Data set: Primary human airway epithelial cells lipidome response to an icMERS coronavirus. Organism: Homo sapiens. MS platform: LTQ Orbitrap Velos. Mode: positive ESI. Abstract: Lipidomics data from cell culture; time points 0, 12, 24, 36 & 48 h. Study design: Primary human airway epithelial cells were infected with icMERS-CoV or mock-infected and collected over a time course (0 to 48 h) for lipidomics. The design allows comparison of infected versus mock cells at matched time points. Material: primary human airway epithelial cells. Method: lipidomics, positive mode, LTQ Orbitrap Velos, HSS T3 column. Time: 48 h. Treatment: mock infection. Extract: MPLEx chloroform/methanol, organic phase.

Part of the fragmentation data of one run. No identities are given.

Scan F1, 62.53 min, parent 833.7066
184.0292 100
184.9881 15
747.7136 16
775.7280 9
816.8252 12

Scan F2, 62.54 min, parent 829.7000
184.0476 100
185.0235 26
186.0146 9
688.8080 5
811.8639 34

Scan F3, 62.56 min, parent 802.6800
184.0353 100
184.9726 16
660.7440 5
661.7170 42
759.6309 4
784.8376 26

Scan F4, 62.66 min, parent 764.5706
184.0198 3
294.3225 82
579.6968 6
640.7045 100
665.7656 5
666.6643 3
721.6594 5
746.7424 5

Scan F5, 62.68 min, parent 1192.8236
402.2112 11
423.1006 10
464.4351 9
565.3997 10
582.7742 12
590.6245 15
696.6898 12
722.5955 10
790.6321 11
910.9850 12
978.9127 11
1010.0229 13
1015.2710 12
1028.9626 22
1030.9182 100
1105.2878 9
1175.0271 40
1176.2417 20

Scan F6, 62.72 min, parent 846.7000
146.9826 3
164.0077 5
184.0728 100
185.0767 16
186.0783 5
399.2037 9
478.0302 5
661.6088 10
684.6542 3
705.5796 7

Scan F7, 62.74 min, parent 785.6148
184.0859 100
392.3842 8
393.3661 17
394.3716 15
395.3815 9
601.7306 4
624.7288 22
644.8059 6
645.7499 33
767.7594 5
768.7981 10

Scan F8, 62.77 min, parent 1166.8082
530.3525 28
571.4567 59
580.9901 35
607.5363 27
680.9780 31
681.7296 30
755.9485 25
804.8024 23
825.6853 29
826.8168 27
853.6949 30
854.7408 60
961.7065 36
1004.1444 24
1093.1295 35
1131.4999 39
1148.6176 56
1149.2654 100

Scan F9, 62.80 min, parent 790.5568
146.9812 5
184.0728 100
185.0764 23
186.0769 11
606.5515 4
667.6168 29

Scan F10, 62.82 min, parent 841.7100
184.0335 100
184.9452 4
656.7538 26
781.9237 3
782.6930 14
783.7136 9
823.8724 17
824.7841 3

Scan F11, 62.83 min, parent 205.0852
100.9721 4
104.0991 19
121.1259 21
135.0655 8
147.0728 5
149.0170 100
159.0640 13
163.1099 47
164.0296 62
177.1076 5
186.1715 5
187.1547 31
188.1451 23

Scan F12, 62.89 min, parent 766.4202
264.3147 10
295.3572 20
390.4407 11
586.7343 26
588.8568 5
625.6869 54
640.7026 7
641.6964 100
642.7445 27
668.5986 13
707.7152 35
709.6433 11
722.8362 9
723.5935 89
731.7329 6
747.8340 10
748.7281 23
749.6473 24

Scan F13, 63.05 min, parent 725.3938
333.3923 64
340.0388 57
352.3204 5
706.2994 3
707.3799 17
708.4346 100

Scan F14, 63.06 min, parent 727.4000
340.0282 22
341.0692 13
342.0667 15
351.3898 100
352.4256 84
353.4342 46
363.3976 3
364.2958 10
365.3681 3
453.5037 5
707.5298 5
708.8428 29
709.5853 60
710.4583 81

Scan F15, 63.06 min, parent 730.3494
95.0853 5
97.1009 4
109.1009 3
121.1009 4
135.1164 4
184.0728 12
265.2519 3
294.3141 6
339.2884 100
340.2914 5
364.2596 4
367.3195 25
392.2915 14
730.3495 11

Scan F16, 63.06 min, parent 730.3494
339.3402 29
340.3792 5
364.3128 24
365.3240 4
367.3965 8
390.3527 18
391.3346 18
392.3550 100
393.2255 4
589.7418 3
711.7365 8
712.7164 22

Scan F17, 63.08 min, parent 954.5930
344.2198 12
605.8168 12
760.6555 16
808.8009 16
847.7826 20
853.9679 18
859.7616 13
867.7377 13
869.1858 12
869.9269 34
877.6735 19
894.9060 100
895.8402 17
896.8700 12
907.7471 20
918.6610 17
935.9556 19
936.9496 56

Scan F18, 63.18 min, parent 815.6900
184.0812 41
185.0803 3
630.6946 14
673.7919 8
674.7478 100
797.8329 7

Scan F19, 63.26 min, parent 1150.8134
465.3632 8
522.2958 11
522.9197 8
547.4619 29
548.3724 11
590.5950 10
630.7144 9
664.8146 29
750.8800 11
844.1333 11
895.7126 14
1010.1232 14
1014.9827 8
1037.3024 10
1076.8877 9
1131.8541 11
1133.0679 100
1133.9357 15

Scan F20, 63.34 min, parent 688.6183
670.7891 100

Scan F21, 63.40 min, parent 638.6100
263.2446 3
283.2456 9
311.3522 7
313.2917 4
337.3552 8
339.3820 17
341.3110 85
342.2083 3
578.5446 3
580.6458 3
582.5876 4
603.7357 33
604.7634 8
620.0694 7
620.6993 100
621.6557 31

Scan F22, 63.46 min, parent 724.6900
333.3110 11
340.0546 24
351.4011 100
361.4318 11
364.3058 35
390.3127 15
468.4852 8
627.7269 11
664.7577 7
666.6714 47
669.4668 6
681.6185 71
682.6594 25
689.7599 13
706.1998 25
706.8314 65
707.8998 43
708.5692 27

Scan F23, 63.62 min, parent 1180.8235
343.4173 9
594.6286 9
638.6132 9
832.8418 22
838.9817 18
920.1368 9
951.1399 10
1023.4834 9
1034.9711 12
1040.3063 10
1058.0687 18
1093.2343 17
1095.7867 9
1122.0400 21
1135.4069 16
1146.6469 14
1149.3201 9
1163.1327 100

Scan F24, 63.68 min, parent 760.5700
183.9819 79
364.2781 8
365.2714 9
366.3414 5
392.3800 8
393.3549 11
394.2991 7
396.3935 3
397.4132 3
421.4431 4
619.6960 100
742.7811 11

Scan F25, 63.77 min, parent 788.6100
184.0496 100
185.0827 6
603.6564 75
646.9697 4
647.7352 34
769.7809 4
770.8107 7

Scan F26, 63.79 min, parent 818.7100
124.9996 8
184.0730 100
185.0768 30
186.0775 20

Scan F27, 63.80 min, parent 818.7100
184.0948 87
185.0717 33
186.0443 16
563.0917 3
632.7128 5
633.6865 100
634.3782 4
677.7677 4
775.6917 7
800.8722 33

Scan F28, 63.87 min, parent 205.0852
97.0127 3
104.1080 8
117.0975 4
120.9898 22
134.1028 6
145.0735 3
149.0453 100
161.1758 4
163.1624 44
164.0325 47
187.1292 42
189.8389 4

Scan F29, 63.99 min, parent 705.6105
184.0548 31
364.3849 7
365.3229 13
366.3615 10
367.3689 7
392.3816 20
393.3809 23
564.7241 27
579.5546 38
607.6491 11
620.6123 26
645.6554 18
647.7484 10
649.6187 13
669.8320 10
686.9353 31
687.7476 100
688.6400 27

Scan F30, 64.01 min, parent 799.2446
184.0598 70
295.1703 10
547.4171 18
548.6150 13
560.3813 5
563.3432 7
617.6390 6
658.7931 31
659.7787 100
687.7115 6
739.9419 6
740.7350 25
741.7642 22
751.6304 6
756.7090 6
757.6902 17
781.9828 67
782.7443 42

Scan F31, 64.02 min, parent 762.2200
149.0444 19
167.0550 8
184.0728 100
185.0765 15
221.0838 10
225.0426 7
281.0504 10
283.0476 12
299.0608 19
300.0617 14
301.0581 24
343.0149 8
357.0667 12
361.0249 17
362.0255 7
417.0331 13
419.0318 8
431.0857 8

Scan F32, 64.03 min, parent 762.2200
184.0398 47
281.0536 67
282.0498 50
283.0529 100
284.0378 31
285.0343 21
343.0300 21
357.1147 14
417.0498 11
429.1051 17
430.0965 19
431.1340 55
432.1460 28
433.1398 32
504.1999 27
505.1693 83
506.1505 58
507.1394 99

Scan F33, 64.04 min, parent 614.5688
118.1223 10
264.2677 32
268.2970 4
292.2990 9
297.3327 4
479.5383 4
496.5436 18
497.5472 100
551.5877 3
558.4121 5

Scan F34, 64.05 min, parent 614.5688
264.2684 40
313.2650 52
341.3308 42
356.4408 9
357.1534 20
358.0795 10
359.1968 12
392.4032 9
415.3011 14
482.6941 8
483.6912 14
498.4494 16
551.7152 38
558.5030 28
579.6923 100
595.7982 44
596.8678 58
597.6902 52

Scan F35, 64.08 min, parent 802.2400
184.1153 73
185.1150 5
251.2854 4
502.8524 3
549.6125 4
617.5836 4
661.7235 100
663.1235 4
742.8564 5
759.6808 14
783.7921 10
784.9061 10

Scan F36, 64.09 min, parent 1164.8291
554.6107 64
562.4219 46
588.5203 37
608.5720 37
647.8028 35
661.0326 34
677.7630 100
678.9169 91
774.7458 38
892.9277 87
1003.0519 64
1105.3092 95
1121.4082 36
1137.2832 38
1144.9629 87
1146.4849 50
1147.1472 76
1148.3010 32

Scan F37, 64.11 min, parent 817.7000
184.0298 100
185.0356 29
186.0670 9
631.8364 11
632.6919 95
799.8448 34

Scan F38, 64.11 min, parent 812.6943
95.0855 3
110.0210 4
120.9659 15
124.9997 5
184.0728 100
207.9974 50
605.5483 7

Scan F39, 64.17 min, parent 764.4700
283.0121 20
284.0207 9
285.0310 13
322.0069 17
389.4124 12
390.4476 50
407.4169 43
408.4656 100
431.1589 7
432.1239 8
433.1230 12
506.1454 9
507.2393 22
508.2307 15
509.1755 12
745.7849 11
746.8447 16
747.5366 40

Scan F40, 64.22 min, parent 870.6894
184.0490 100
606.6816 5
685.7098 72
794.7955 12
811.8350 4
812.8876 6
852.9324 5

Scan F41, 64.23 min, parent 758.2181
149.0445 61
167.0550 24
184.0729 63
221.0839 36
225.0424 31
239.0943 22
281.0504 56
285.0089 15
299.0609 100
341.0166 30
344.9754 20
355.0691 43
359.0275 76
395.3509 5
415.0354 48
429.0877 17
475.0021 6
503.1077 4

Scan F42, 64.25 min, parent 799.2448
101.9634 4
106.9003 5
123.9033 3
184.0730 100
185.0768 10
203.0138 4
232.7671 4
252.1695 4
311.0611 17
324.0424 4
333.2780 4
546.1997 4
596.8502 4
622.3346 5
710.2365 5

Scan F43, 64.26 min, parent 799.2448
184.0682 43
378.4661 10
390.4385 45
391.3485 20
404.4651 7
547.5068 35
615.6239 7
618.8228 9
657.8142 19
658.7374 100
738.8820 8
739.7483 51
740.6858 40
741.8246 8
755.8641 12
766.7854 9
780.9506 52
781.8374 68

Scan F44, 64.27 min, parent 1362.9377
293.2381 21
750.6780 21
762.6232 18
825.5498 18
827.6492 32
853.3180 49
869.6356 31
874.6387 19
903.0538 23
998.9539 61
1156.3713 20
1166.5414 25
1272.8444 21
1301.7606 18
1303.3331 37
1304.3052 21
1345.3186 100
1346.3339 22

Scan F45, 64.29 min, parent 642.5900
264.2737 100
292.2708 10
339.2591 9
340.2878 13
341.3883 16
342.3057 16
343.3654 7
355.4273 8
369.3719 12
383.3420 7
455.5265 12
511.5884 7
537.5320 7
607.5858 48
614.7451 8
623.8503 21
624.7242 70
625.6505 39

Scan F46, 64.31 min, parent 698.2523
149.0446 63
167.0551 25
209.0112 4
221.0841 100
225.0426 92
227.0217 6
239.0946 68
281.0505 31
295.1027 44
299.0611 57
313.1130 9
355.0692 12
359.0280 3
369.1212 21

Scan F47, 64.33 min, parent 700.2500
149.0445 70
151.0411 13
167.0550 29
221.0839 100
222.0842 25
223.0803 29
225.0424 91
226.0423 21
227.0383 28
239.0944 61
240.0950 18
241.0912 22
281.0501 25
295.1025 32
297.1001 20
299.0607 39
300.0616 16
301.0583 24

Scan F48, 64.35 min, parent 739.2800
598.6266 10
608.7621 18
614.7661 9
615.7325 13
619.7971 12
641.7042 12
664.7195 10
676.8105 8
679.6881 15
680.9069 8
681.6591 16
682.9417 18
683.6893 24
696.7850 16
702.7764 9
704.8049 14
720.8051 64
721.7795 100

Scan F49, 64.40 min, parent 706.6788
106.8981 4
151.0862 3
153.8552 3
184.0728 100
185.0767 12
194.0269 3
202.1734 3
233.7946 3
264.2674 11
315.9725 4
333.6997 3
383.3135 4
388.4245 4
432.4413 4
470.7265 4
481.7557 4
499.9660 4
574.2267 4

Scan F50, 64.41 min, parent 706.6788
184.0651 34
185.1049 6
566.6927 6
579.4466 6
580.4980 18
581.5249 14
587.6414 6
609.7246 8
630.9097 8
631.7359 48
646.5273 6
647.6470 9
649.6544 100
650.3918 5
671.6964 5
688.8002 28
689.7343 57
690.5894 10

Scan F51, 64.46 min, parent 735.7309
184.1018 49
185.0377 7
379.6743 3
479.4869 3
497.5916 4
594.7626 5
630.7571 45
648.7225 100
660.0369 4
675.6317 6
677.7817 8
690.9797 3
691.9530 3
693.8812 3
700.6921 3
716.8730 11
717.7769 25
718.7059 12

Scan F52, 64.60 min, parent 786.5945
184.0168 100
392.4058 6
393.3000 4
394.3326 3
601.6088 6
645.7001 16
767.8628 5
768.7776 16

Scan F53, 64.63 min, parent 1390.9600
547.5690 20
548.6306 8
799.5510 17
815.6454 12
817.6824 8
818.5933 8
825.6201 54
826.6741 67
843.5375 48
844.5264 100
852.5726 7
869.6146 23
872.6530 8
1136.8273 13
1229.1078 11
1330.8303 9
1333.3052 7
1373.3904 10

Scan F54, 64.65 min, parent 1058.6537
431.3586 13
498.2602 12
605.7085 24
606.7496 52
607.6499 90
750.6945 13
788.9720 16
806.7306 13
846.7700 12
973.7236 13
998.2535 17
999.3767 14
1000.0471 12
1001.0132 15
1023.8995 11
1040.0846 51
1041.0221 100
1041.9971 15

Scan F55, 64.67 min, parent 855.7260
184.0689 62
713.8909 7
714.7633 100
715.5078 5
769.7799 4
796.7440 22
837.8676 34
838.8796 4

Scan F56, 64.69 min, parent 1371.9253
713.0493 51
803.8171 59
811.4515 41
822.6290 89
823.6195 76
825.5542 47
832.6412 82
1016.7812 43
1060.0381 78
1210.1290 46
1249.3345 56
1258.4946 62
1298.3268 48
1313.8020 93
1336.5823 46
1342.2679 47
1347.6044 48
1354.4731 100

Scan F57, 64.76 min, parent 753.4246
339.9985 19
361.4048 32
379.3951 100
697.6317 7
735.8799 15
736.5088 29

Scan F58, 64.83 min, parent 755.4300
340.0257 18
341.1306 10
342.1173 18
361.3693 30
362.4076 27
363.4228 23
364.3558 10
365.3767 6
378.4095 4
379.4136 100
380.4386 65
381.4540 79
392.4684 6
695.6929 7
696.7211 5
736.8707 10
737.8676 39
738.5228 71

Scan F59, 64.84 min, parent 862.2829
184.0184 9
207.0271 10
237.0558 100
311.1053 15
355.0994 9
371.1216 10
385.1346 5
429.1305 5
445.2443 7
459.1859 6
533.1904 4
607.1383 6
774.6611 7
775.6555 14
802.7865 4
803.6982 7
843.8730 7
844.8073 5

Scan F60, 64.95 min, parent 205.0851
135.1005 5
145.0399 4
148.9738 100
158.9561 5
163.1573 33
164.0230 62
187.2098 33
188.1744 10
